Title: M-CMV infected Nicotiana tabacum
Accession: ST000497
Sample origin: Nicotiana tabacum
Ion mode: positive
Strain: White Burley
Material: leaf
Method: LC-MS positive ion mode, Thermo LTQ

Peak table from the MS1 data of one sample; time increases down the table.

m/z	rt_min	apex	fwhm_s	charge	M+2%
485.7	5.53	1.4e4	3	-	-
869.6	5.53	1.4e4	2	-	-
745.5	5.53	1.4e4	4	-	-
791.8	5.53	1.3e4	8	-	-
840.8	5.53	1.1e4	3	1	-
835.7	5.53	1.1e4	4	-	-
815.9	5.53	1.1e4	5	-	-
914.7	5.53	1.0e4	3	-	-
959.4	5.53	1.0e4	6	-	-
717.2	5.53	9.8e3	3	-	-
370.3	5.54	3.4e4	2	-	-
323.3	5.54	2.9e4	5	-	-
375.5	5.54	2.8e4	2	-	-
910.9	5.54	1.9e4	5	-	-
326.4	5.54	1.8e4	2	-	-
371.3	5.54	1.5e4	5	-	-
779.5	5.54	1.3e4	4	-	-
458.4	5.54	1.1e4	2	-	-
806.0	5.54	1.0e4	4	-	-
616.9	5.54	9.8e3	9	-	-
963.9	5.54	3.8e4	6	1	-
907.0	5.54	3.1e4	5	-	-
376.5	5.54	2.7e4	2	-	-
520.7	5.54	2.4e4	2	-	-
602.5	5.54	2.0e4	4	-	-
663.9	5.54	1.2e4	4	-	-
822.7	5.54	1.2e4	6	-	-
122.2	5.54	1.1e4	6	-	-
422.5	5.54	1.1e4	7	-	-
414.5	5.54	1.1e4	3	-	-
353.5	5.54	1.1e4	5	-	-
552.8	5.54	9.8e3	4	-	-
546.5	5.54	9.7e3	3	-	-
837.3	5.55	5.2e4	2	1	-
760.6	5.55	4.0e4	3	1	-
583.6	5.55	2.9e4	3	1	-
754.6	5.55	1.7e4	12	-	-
854.2	5.55	1.5e4	4	1	-
785.8	5.55	1.5e4	5	-	-
565.4	5.55	1.4e4	2	-	-
312.5	5.55	1.2e4	3	-	-
626.4	5.55	1.2e4	3	-	-
972.8	5.55	1.2e4	4	-	-
776.8	5.55	1.1e4	5	-	-
360.3	5.55	1.1e4	2	-	-
792.3	5.55	1.0e4	4	-	-
419.5	5.55	1.0e4	5	-	-
288.2	5.56	2.2e4	3	-	-
703.7	5.56	1.6e4	6	-	-
352.5	5.56	1.4e4	3	-	-
636.6	5.56	1.2e4	6	-	-
958.4	5.56	1.8e4	6	-	-
973.5	5.56	1.6e4	3	-	-
95.5	5.57	2.1e4	6	-	-
883.2	5.57	1.7e4	6	-	-
812.7	5.57	1.5e4	5	-	-
324.5	5.57	1.4e4	12	-	-
932.9	5.57	1.3e4	7	-	-
197.3	5.57	1.3e4	7	-	-
716.6	5.57	1.0e4	7	-	-
957.9	5.57	9.9e3	5	-	-
965.9	5.58	1.2e4	7	-	-
930.7	5.58	1.1e4	7	-	-
847.8	5.58	9.8e3	6	-	-
881.1	5.59	1.9e4	6	-	-
602.7	5.59	1.4e4	2	-	-
90.1	5.59	1.1e4	8	-	-
343.4	5.59	1.0e4	14	-	-
603.7	5.59	9.5e3	13	-	-
760.3	5.59	3.9e4	3	-	-
798.4	5.59	1.6e4	3	-	-
705.9	5.59	1.6e4	5	-	-
494.1	5.59	1.5e4	3	-	-
788.8	5.59	1.4e4	6	-	-
568.6	5.59	1.3e4	5	-	-
641.7	5.59	1.2e4	8	-	-
949.7	5.59	1.1e4	9	-	-
978.6	5.59	1.1e4	3	-	-
876.8	5.59	1.1e4	6	-	-
719.9	5.59	9.8e3	4	-	-
915.9	5.59	9.7e3	4	-	-
758.3	5.60	5.2e4	4	1	-
329.4	5.60	3.1e4	2	-	-
786.8	5.60	2.1e4	12	-	-
495.2	5.60	2.0e4	2	-	-
850.3	5.60	1.6e4	5	-	-
670.6	5.60	1.5e4	2	-	-
821.9	5.60	1.4e4	3	-	-
515.6	5.60	1.2e4	4	-	-
877.9	5.60	1.2e4	8	-	-
996.1	5.60	1.0e4	2	-	-
337.4	5.61	4.5e4	2	1	-
315.4	5.61	3.2e4	2	-	-
844.7	5.61	2.4e4	11	-	-
628.5	5.61	2.4e4	3	-	-
331.6	5.61	2.1e4	2	-	-
861.8	5.61	1.4e4	10	-	-
294.9	5.61	1.3e4	4	-	-
800.5	5.61	1.3e4	4	-	-
925.7	5.61	1.2e4	9	-	-
977.9	5.61	1.1e4	2	1	-
783.9	5.61	1.1e4	4	-	-
914.9	5.61	1.0e4	7	-	-
291.2	5.62	4.1e4	2	-	-
863.8	5.62	4.0e4	2	-	-
308.2	5.62	3.8e4	2	-	-
866.9	5.62	3.1e4	4	-	-
722.8	5.62	3.1e4	5	-	-
880.6	5.62	2.8e4	2	-	-
868.0	5.62	2.8e4	3	1	-
761.3	5.62	2.5e4	4	1	-
865.8	5.62	2.4e4	3	-	-
717.7	5.62	2.0e4	3	1	-
629.9	5.62	1.8e4	3	-	-
631.1	5.62	1.7e4	1	-	-
977.6	5.62	1.6e4	4	-	-
512.6	5.62	1.5e4	2	-	-
627.5	5.62	1.5e4	2	-	-
820.9	5.62	1.5e4	5	-	-
327.4	5.62	1.4e4	2	-	-
683.6	5.62	1.4e4	4	-	-
858.5	5.62	1.4e4	3	1	-
259.3	5.62	1.3e4	2	-	-
884.0	5.62	1.2e4	4	-	-
256.3	5.62	1.1e4	3	-	-
809.1	5.62	1.1e4	3	-	-
664.6	5.62	9.9e3	3	-	-
740.7	5.62	9.5e3	2	-	-
346.3	5.62	2.8e4	8	-	-
881.4	5.62	2.7e4	4	-	-
721.3	5.62	2.3e4	5	-	-
313.4	5.62	2.2e4	3	-	-
518.6	5.62	1.8e4	2	1	-
429.5	5.62	1.7e4	7	-	-
496.7	5.62	1.6e4	3	-	-
468.6	5.62	1.4e4	3	1	-
830.1	5.62	1.4e4	2	-	-
728.0	5.62	1.1e4	7	-	-
373.3	5.62	1.1e4	5	-	-
826.7	5.62	1.1e4	5	-	-
927.8	5.62	1.0e4	2	-	-
292.3	5.63	5.0e4	2	-	-
380.4	5.63	2.8e4	2	-	-
336.4	5.63	2.5e4	2	-	-
372.3	5.63	2.4e4	2	-	-
385.5	5.63	2.2e4	3	-	-
104.1	5.63	2.0e4	6	-	-
297.4	5.63	1.9e4	2	-	-
341.4	5.63	1.8e4	2	1	-
377.5	5.63	1.8e4	3	-	-
850.7	5.63	1.3e4	8	-	-
363.2	5.63	1.1e4	3	-	-
794.9	5.63	1.0e4	4	-	-
686.0	5.63	1.0e4	4	-	-
967.9	5.63	1.0e4	10	-	-
824.8	5.63	9.9e3	4	-	-
663.1	5.63	9.5e3	3	-	-
991.7	5.64	1.3e4	3	-	-
482.7	5.64	1.1e4	7	-	-
443.7	5.65	3.5e4	1	-	-
394.4	5.65	2.1e4	2	-	-
731.8	5.65	1.8e4	2	1	-
726.1	5.65	1.4e4	2	-	-
812.1	5.65	1.3e4	3	-	-
640.7	5.65	1.2e4	4	-	-
371.6	5.65	1.1e4	3	-	-
712.5	5.65	1.1e4	5	1	-
270.4	5.65	3.6e4	2	-	-
449.6	5.65	2.5e4	4	1	-
350.3	5.65	1.7e4	5	-	-
355.6	5.65	1.1e4	3	-	-
427.4	5.66	3.9e4	3	1	-
845.6	5.66	2.4e4	4	-	-
743.8	5.66	1.7e4	2	-	-
775.9	5.66	1.6e4	3	-	-
812.7	5.66	1.4e4	3	-	-
595.7	5.66	1.0e4	5	-	-
351.4	5.67	1.9e4	7	-	-
105.2	5.67	1.5e4	7	-	-
744.7	5.67	1.5e4	4	-	-
347.3	5.67	1.1e4	7	-	-
643.6	5.67	9.6e3	3	-	-
538.3	5.67	5.4e4	3	1	25
330.3	5.67	1.8e4	4	-	-
791.8	5.67	1.4e4	3	-	-
339.5	5.67	1.2e4	2	-	-
827.6	5.67	1.2e4	4	-	-
891.8	5.67	1.1e4	5	-	-
989.9	5.67	1.0e4	14	-	-
727.0	5.67	9.5e3	3	-	-
86.4	5.68	5.6e4	3	-	-
971.8	5.68	1.3e4	3	-	-
728.9	5.68	1.3e4	12	1	-
919.4	5.68	1.1e4	7	-	-
792.5	5.69	2.8e4	4	1	-
413.4	5.69	1.8e4	4	-	-
979.4	5.69	1.4e4	4	-	-
223.2	5.69	1.2e4	2	-	-
854.7	5.69	9.9e3	9	-	-
271.3	5.70	4.2e4	5	-	-
